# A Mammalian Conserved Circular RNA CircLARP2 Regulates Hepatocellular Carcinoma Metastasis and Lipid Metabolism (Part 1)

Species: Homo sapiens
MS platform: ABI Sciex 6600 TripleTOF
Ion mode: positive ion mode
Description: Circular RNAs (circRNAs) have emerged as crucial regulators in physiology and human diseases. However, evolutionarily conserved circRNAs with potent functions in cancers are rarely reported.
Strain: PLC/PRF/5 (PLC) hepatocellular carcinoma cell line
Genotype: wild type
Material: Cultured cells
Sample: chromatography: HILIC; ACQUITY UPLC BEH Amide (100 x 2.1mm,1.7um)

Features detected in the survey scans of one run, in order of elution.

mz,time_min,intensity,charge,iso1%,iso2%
113.718,2.79,2.9e3,-,-,-
543.181,2.79,2.9e3,-,-,-
424.339,2.79,2.8e3,-,-,-
677.547,2.79,2.6e3,-,-,-
267.275,2.80,6.8e3,-,-,-
367.283,2.80,5.2e3,1,37,-
412.336,2.80,4.6e3,1,31,-
312.112,2.80,2.9e3,1,24,-
397.147,2.80,2.8e3,-,-,-
570.302,2.80,2.5e3,-,-,-
398.147,2.81,1.0e4,1,19,-
496.301,2.81,9.6e3,1,26,-
372.075,2.81,8.1e3,-,-,-
86.071,2.81,7.3e3,-,-,-
508.297,2.81,6.9e3,1,26,-
262.103,2.82,8.3e3,-,-,-
290.124,2.82,7.0e3,-,-,-
367.280,2.82,5.9e3,1,32,-
211.135,2.82,4.6e3,-,-,-
171.094,2.82,3.2e3,-,-,-
228.126,2.82,3.1e3,-,-,-
502.121,2.82,2.9e3,-,-,-
811.664,2.85,2.0e4,1,56,-
386.323,2.85,1.5e4,1,20,-
358.295,2.85,3.2e3,1,37,-
150.111,2.86,7.7e3,-,-,-
707.589,2.86,6.3e3,1,27,-
799.663,2.86,4.5e3,-,-,-
358.291,2.86,4.3e3,1,28,-
800.665,2.86,3.8e3,-,-,-
219.055,2.86,3.5e3,-,-,-
785.646,2.87,1.2e4,1,49,17
757.613,2.87,5.2e3,1,44,-
436.352,2.88,1.5e4,1,25,-
145.075,2.88,4.6e3,-,-,-
275.142,2.88,3.0e3,-,-,-
370.293,2.89,1.1e4,-,-,-
339.287,2.89,2.7e3,-,-,-
348.162,2.90,4.7e3,-,-,-
301.148,2.90,4.0e3,-,-,-
